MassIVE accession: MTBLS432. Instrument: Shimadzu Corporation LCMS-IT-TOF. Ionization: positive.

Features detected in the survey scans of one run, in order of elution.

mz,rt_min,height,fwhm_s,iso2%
1225.192,8.05,3.2e5,8,-
1021.668,8.05,3.1e5,7,-
765.866,8.05,3.1e5,4,-
864.998,8.05,1.9e5,7,-
1225.387,8.05,1.7e5,8,-
357.152,8.05,1.6e5,4,-
279.148,8.05,1.4e5,5,-
338.167,8.05,1.2e5,3,-
1224.992,8.07,3.5e5,7,-
766.000,8.07,3.5e5,5,-
874.720,8.07,3.1e5,7,-
1224.602,8.07,2.7e5,5,-
765.619,8.07,2.0e5,4,-
334.222,8.07,3.3e4,12,-
249.202,8.07,3.0e4,6,-
765.743,8.09,2.6e5,7,-
865.278,8.09,1.9e5,5,-
864.853,8.09,1.5e5,8,-
252.122,8.09,1.4e5,4,-
1009.154,8.09,9.4e4,5,-
369.129,8.09,3.5e4,6,-
865.130,8.10,1.6e5,8,-
273.131,8.10,5.8e4,13,-
291.199,8.10,3.3e4,6,-
309.132,8.12,1.7e5,11,-
327.003,8.12,1.5e5,5,-
1225.796,8.12,9.1e4,7,-
354.200,8.12,5.9e4,11,-
255.169,8.12,3.3e4,6,-
356.108,8.14,1.1e5,7,-
368.175,8.15,3.4e5,5,-
245.130,8.15,3.0e4,8,-
323.154,8.17,2.0e5,5,-
373.138,8.17,1.9e5,12,-
269.134,8.17,1.5e5,7,-
686.880,8.17,9.9e4,4,-
350.155,8.19,2.9e5,8,-
366.156,8.19,2.1e5,6,-
290.108,8.19,1.0e5,6,-
469.186,8.19,8.4e4,5,-
355.154,8.20,2.2e5,6,-
450.189,8.20,2.0e5,5,-
399.166,8.22,2.7e5,12,-
290.194,8.22,1.7e5,12,-
293.136,8.22,1.2e5,9,-
396.173,8.24,1.2e5,6,-
274.118,8.24,1.1e5,3,-
353.148,8.25,1.8e5,7,-
351.131,8.27,3.4e5,4,-
345.239,8.27,1.1e5,6,-
249.202,8.27,3.0e4,9,-
369.150,8.29,1.8e5,6,-
223.093,8.29,5.0e4,5,-
429.233,8.30,2.0e5,6,-
303.127,8.30,8.3e4,5,-
499.178,8.30,6.5e4,10,-
562.293,8.30,2.7e4,9,-
398.121,8.32,1.7e5,4,-
326.175,8.34,1.4e5,4,-
342.198,8.35,1.9e5,5,-
378.134,8.35,7.6e4,8,-
279.141,8.37,2.5e5,7,-
397.140,8.37,2.1e5,11,-
330.220,8.37,2.1e5,3,-
345.138,8.37,1.3e5,3,-
507.089,8.37,8.7e4,5,-
375.142,8.37,5.6e4,8,-
240.123,8.37,3.6e4,10,-
265.409,8.37,3.0e4,4,-
221.078,8.39,8.2e4,7,-
384.161,8.40,2.6e5,8,-
413.177,8.40,1.3e5,5,-
335.151,8.40,9.4e4,7,-
394.187,8.40,5.4e4,8,-
446.184,8.42,2.2e5,11,-
360.157,8.42,1.1e5,5,-
529.276,8.42,2.6e4,10,-
249.110,8.44,2.5e5,7,-
236.090,8.44,2.3e5,3,-
269.066,8.44,1.4e5,5,-
310.082,8.44,9.9e4,5,-
344.208,8.44,7.1e4,5,-
237.106,8.44,5.3e4,5,-
503.191,8.44,3.6e4,6,-
393.155,8.44,2.3e4,9,-
234.144,8.45,1.3e5,5,-
559.159,8.45,2.3e4,6,-
287.092,8.47,1.3e5,9,-
245.076,8.47,2.3e4,5,-
329.001,8.49,1.1e5,9,-
280.112,8.49,8.9e4,7,-
264.119,8.50,2.7e5,6,-
415.268,8.50,4.7e4,15,-
317.146,8.52,1.1e5,4,-
447.173,8.52,6.1e4,6,-
381.177,8.54,1.4e5,12,-
392.284,8.54,3.0e4,8,-
252.123,8.55,3.0e5,3,-
877.711,8.55,2.5e5,5,-
768.368,8.55,1.7e5,3,-
326.178,8.55,1.4e5,7,-
877.992,8.57,2.3e5,6,-
380.154,8.57,2.0e5,7,-
1023.827,8.57,2.0e5,7,-
1023.659,8.57,1.6e5,4,-
397.151,8.57,1.5e5,8,-
170.081,8.57,1.4e5,4,-
768.118,8.57,1.2e5,5,-
265.109,8.57,8.3e4,5,-
394.188,8.57,7.5e4,5,-
345.142,8.57,2.8e4,5,-
877.566,8.59,2.3e5,6,-
1024.159,8.59,1.6e5,5,-
768.240,8.59,1.4e5,6,-
878.274,8.59,1.0e5,8,-
768.626,8.59,5.4e4,7,-
245.138,8.59,4.1e4,6,-
359.157,8.60,2.4e5,10,-
386.208,8.60,1.8e5,6,-
417.277,8.60,6.9e4,7,-
351.129,8.62,6.6e4,11,-
385.126,8.62,5.1e4,11,-
459.211,8.64,8.8e4,6,-
295.151,8.65,3.4e5,6,-
423.166,8.65,3.0e5,5,-
441.191,8.67,2.5e5,7,-
337.152,8.67,1.7e5,8,-
640.142,8.67,1.1e5,4,-
149.027,8.67,5.5e4,6,-
247.099,8.67,3.5e4,5,-
534.053,8.69,3.4e5,4,-
328.182,8.69,2.2e5,4,-
467.187,8.69,4.9e4,8,-
404.166,8.69,4.1e4,6,-
281.068,8.70,1.2e5,4,-
347.154,8.72,4.0e4,6,-
294.139,8.74,1.4e5,5,-
269.132,8.74,1.0e5,11,-
265.127,8.74,6.6e4,7,-
180.064,8.74,3.0e4,9,-
291.122,8.74,2.7e4,7,-
412.202,8.75,3.3e4,9,-
399.158,8.77,3.4e5,7,-
325.151,8.77,2.2e5,6,-
341.173,8.77,1.5e5,7,-
373.174,8.77,1.0e5,6,-
485.226,8.77,4.7e4,10,-
429.157,8.79,1.2e5,7,-
392.284,8.79,3.3e4,16,-
381.181,8.80,1.1e5,6,-
287.130,8.80,2.7e4,11,-
328.997,8.82,9.4e4,7,-
416.273,8.82,6.5e4,8,-
417.282,8.84,1.3e5,7,-
315.183,8.84,5.2e4,4,-
457.106,8.84,3.0e4,6,-
214.086,8.85,9.4e4,8,-
451.206,8.85,4.0e4,8,-
309.142,8.87,2.1e5,11,-
311.146,8.87,1.8e5,14,-
375.132,8.87,1.3e5,5,-
297.159,8.87,1.3e5,7,-
249.210,8.89,3.3e4,8,-
264.121,8.90,2.5e5,8,-
282.109,8.90,2.3e5,6,-
386.148,8.90,1.6e5,12,-
411.229,8.90,1.4e5,9,-
410.249,8.90,1.1e5,7,-
326.154,8.90,5.1e4,14,-
395.095,8.90,3.3e4,6,-
273.169,8.90,3.0e4,9,-
380.196,8.92,1.8e5,6,-
455.183,8.92,1.6e5,3,-
214.089,8.92,1.1e5,23,-
294.139,8.92,8.0e4,9,-
391.141,8.92,3.8e4,9,-
374.139,8.94,2.2e5,4,-
391.279,8.94,1.9e5,49,-
423.162,8.94,9.6e4,11,-
300.137,8.95,1.6e5,10,-
279.157,8.95,1.3e5,9,-
475.169,8.95,4.2e4,10,-
339.167,8.97,2.5e5,4,-
417.279,8.97,2.5e5,11,-
358.292,8.97,1.7e5,3,-
368.112,8.97,1.2e5,6,-
409.203,8.97,7.4e4,8,-
351.171,8.97,7.1e4,11,-
295.151,8.99,3.1e5,8,-
401.106,8.99,2.4e5,4,-
329.003,8.99,1.3e5,10,-
313.154,8.99,5.8e4,9,-
206.042,8.99,2.3e4,8,-
366.171,9.00,2.7e5,5,-
306.073,9.00,1.5e5,5,-
316.209,9.00,1.3e5,4,-
414.247,9.00,6.8e4,11,-
479.158,9.00,4.7e4,7,-
280.112,9.02,6.6e4,7,-
431.256,9.02,4.0e4,8,-
276.119,9.02,3.5e4,9,-
399.159,9.04,2.4e5,7,-
279.108,9.04,1.3e5,5,-
260.094,9.04,1.1e5,4,-
439.286,9.04,1.0e5,6,-
180.064,9.04,3.0e4,8,-
368.186,9.04,2.3e4,5,-
244.155,9.05,3.3e5,4,-
226.144,9.05,2.2e5,5,-
459.213,9.05,1.7e5,4,-
409.155,9.05,1.2e5,9,-
364.181,9.05,5.6e4,4,-
392.284,9.07,3.6e4,18,-
413.249,9.09,2.7e5,24,-
397.155,9.09,2.1e5,7,-
369.141,9.09,1.7e5,9,-
365.177,9.10,1.7e5,7,-
214.088,9.10,1.4e5,8,-
455.193,9.10,5.9e4,9,-
205.081,9.10,5.3e4,10,-
269.142,9.10,4.4e4,10,-
452.188,9.10,3.0e4,8,-
313.162,9.10,2.8e4,12,-
398.166,9.12,2.0e5,9,-
259.100,9.12,9.4e4,7,-
240.140,9.14,2.6e5,3,-
186.093,9.14,7.9e4,5,-
345.133,9.14,5.9e4,6,-
407.089,9.15,1.4e5,8,-
308.152,9.15,1.1e5,7,-
408.151,9.15,2.3e4,7,-
425.177,9.17,2.0e5,6,-
452.139,9.17,4.4e4,9,-
328.174,9.17,3.0e4,7,-
380.187,9.19,2.0e5,5,-
288.150,9.20,1.6e5,3,-
394.190,9.20,1.4e5,7,-
311.156,9.22,2.0e5,11,-
457.119,9.22,4.6e4,11,-
471.218,9.22,2.3e4,10,-
415.261,9.24,2.5e5,6,-
427.218,9.24,1.8e5,13,-
299.136,9.24,1.0e5,7,-
359.156,9.25,1.1e5,6,-
259.100,9.25,6.4e4,5,-
149.027,9.25,4.3e4,17,-
334.160,9.29,2.5e5,9,-
335.145,9.29,1.4e5,9,-
419.179,9.30,2.6e4,6,-
293.137,9.32,1.5e5,4,-
418.279,9.32,1.3e5,8,-
279.156,9.32,1.1e5,15,-
186.112,9.34,3.1e5,3,-
637.294,9.34,1.3e5,5,-
372.168,9.34,8.9e4,7,-
348.143,9.34,8.4e4,6,-
431.249,9.35,1.6e5,6,-
240.410,9.35,4.3e4,4,-
373.129,9.37,1.4e5,4,-
301.136,9.37,1.1e5,8,-
316.118,9.37,5.3e4,7,-
424.188,9.37,4.6e4,8,-
413.178,9.39,2.4e5,10,-
325.192,9.39,1.8e5,9,-
175.149,9.40,3.5e5,3,-
345.141,9.40,1.4e5,6,-
429.232,9.40,1.1e5,7,-
363.170,9.40,1.0e5,4,-
329.003,9.42,1.2e5,6,-
226.143,9.44,1.3e5,5,-
357.144,9.45,2.5e5,11,-
399.264,9.45,2.2e5,4,-
319.156,9.45,1.9e5,10,-
670.026,9.45,1.8e5,3,-
214.092,9.45,7.3e4,18,-
495.261,9.45,2.7e4,6,-
382.204,9.49,2.0e5,5,-
374.243,9.49,8.9e4,8,-
414.258,9.49,7.6e4,12,-
403.134,9.50,2.8e5,4,-
245.565,9.50,5.6e4,5,-
405.155,9.52,1.1e5,5,-
387.524,9.52,3.0e4,4,-
311.148,9.54,2.3e5,6,-
395.167,9.54,1.4e5,7,-
326.155,9.54,5.0e4,6,-
445.148,9.54,2.0e4,9,-
335.143,9.55,1.5e5,3,-
206.347,9.55,1.3e5,4,-
207.405,9.55,2.3e4,4,-
321.160,9.57,3.5e5,4,-
418.281,9.57,2.3e5,8,-
293.147,9.57,1.2e5,7,-
489.180,9.57,1.1e5,5,-
386.173,9.57,1.0e5,13,-
327.587,9.57,8.9e4,5,-
441.205,9.59,3.4e5,5,-
355.154,9.59,2.0e5,8,-
451.180,9.59,1.2e5,8,-
493.153,9.59,6.0e4,4,-
257.038,9.59,4.3e4,6,-
439.184,9.60,1.7e5,6,-
310.162,9.60,1.0e5,4,-
369.157,9.62,3.5e5,8,-
339.171,9.64,2.6e5,5,-
271.062,9.64,1.0e5,3,-
329.002,9.64,1.0e5,12,-
370.141,9.64,6.4e4,12,-
352.170,9.64,3.5e4,9,-
263.116,9.64,2.7e4,5,-
180.064,9.64,2.4e4,8,-
266.135,9.65,2.2e5,4,-
332.241,9.67,2.4e5,4,-
214.087,9.69,1.4e5,7,-
295.152,9.70,1.6e5,8,-
356.238,9.74,6.0e4,4,-
192.102,9.75,2.3e5,5,-
297.465,9.75,1.7e5,4,-
249.209,9.75,4.5e4,9,-
392.284,9.75,4.0e4,20,-
277.048,9.77,3.2e5,8,-
314.267,9.77,2.7e5,4,-
348.139,9.77,2.4e5,6,-
220.099,9.79,2.0e5,4,-
255.362,9.79,4.9e4,7,-
255.668,9.79,2.0e4,6,-
342.207,9.80,1.7e5,7,-
286.114,9.80,9.3e4,5,-
271.061,9.80,9.1e4,6,-
292.159,9.80,5.4e4,12,-
388.150,9.80,3.0e4,7,-
227.073,9.80,2.5e4,7,-
384.110,9.82,3.5e5,4,-
396.190,9.82,1.2e5,4,-
198.112,9.85,2.3e5,4,-
273.073,9.87,1.5e5,9,-
449.104,9.89,2.9e5,4,-
327.158,9.89,4.2e4,10,-
220.408,9.89,3.0e4,4,-
253.148,9.92,1.5e5,9,-
393.269,9.92,1.1e5,8,-
436.544,9.94,2.1e5,4,-
612.197,9.94,2.0e5,4,-
297.141,9.94,1.8e5,8,-
337.107,9.94,1.7e5,3,-
617.153,9.94,1.6e5,6,-
436.399,9.94,1.5e5,3,-
249.558,9.94,1.1e5,4,-
303.168,9.94,4.5e4,7,-
286.080,9.95,2.5e5,5,-
249.202,9.97,3.0e4,11,-
245.096,9.99,3.6e5,5,-
381.188,9.99,1.1e5,6,-
306.135,9.99,5.5e4,13,-
251.131,9.99,3.5e4,14,-
287.092,10.00,9.0e4,4,-
274.125,10.00,5.1e4,16,-
412.240,10.02,1.7e5,6,-
427.197,10.04,1.4e5,7,-
271.185,10.04,5.8e4,12,-
304.115,10.04,3.9e4,14,-
393.224,10.04,2.0e4,10,-
391.280,10.05,2.4e5,86,-
299.126,10.05,3.9e4,18,-
387.197,10.07,3.2e5,4,-
441.122,10.07,2.5e5,8,-
456.220,10.07,1.3e5,4,-
423.177,10.09,1.2e5,6,-
386.173,10.09,7.7e4,7,-
214.092,10.09,6.7e4,31,-
374.176,10.10,1.1e5,12,-
318.124,10.10,3.0e4,8,-
402.286,10.12,1.1e5,5,-
278.133,10.12,5.1e4,5,-
323.141,10.14,1.7e5,6,-
457.203,10.15,1.5e5,10,-
353.179,10.15,1.2e5,6,-
236.127,10.15,4.0e4,6,-
492.178,10.15,3.0e4,6,-
393.272,10.17,2.4e5,8,-
485.226,10.17,1.2e5,8,-
200.127,10.17,6.1e4,4,-
378.192,10.17,4.0e4,8,-
376.182,10.19,2.0e5,6,-
414.254,10.20,1.6e5,5,-
412.235,10.20,1.4e5,9,-
267.115,10.20,1.3e5,3,-
291.113,10.20,1.1e5,7,-
418.280,10.20,9.8e4,4,-
289.142,10.22,1.2e5,5,-
439.190,10.22,4.6e4,19,-
416.258,10.24,1.9e5,9,-
455.204,10.24,1.1e5,8,-
409.208,10.25,1.5e5,11,-
425.212,10.25,1.1e5,20,-
249.202,10.25,3.6e4,8,-
397.248,10.27,2.0e5,4,-
355.162,10.27,7.3e4,6,-
297.158,10.29,1.2e5,5,-
414.249,10.29,1.1e5,7,-
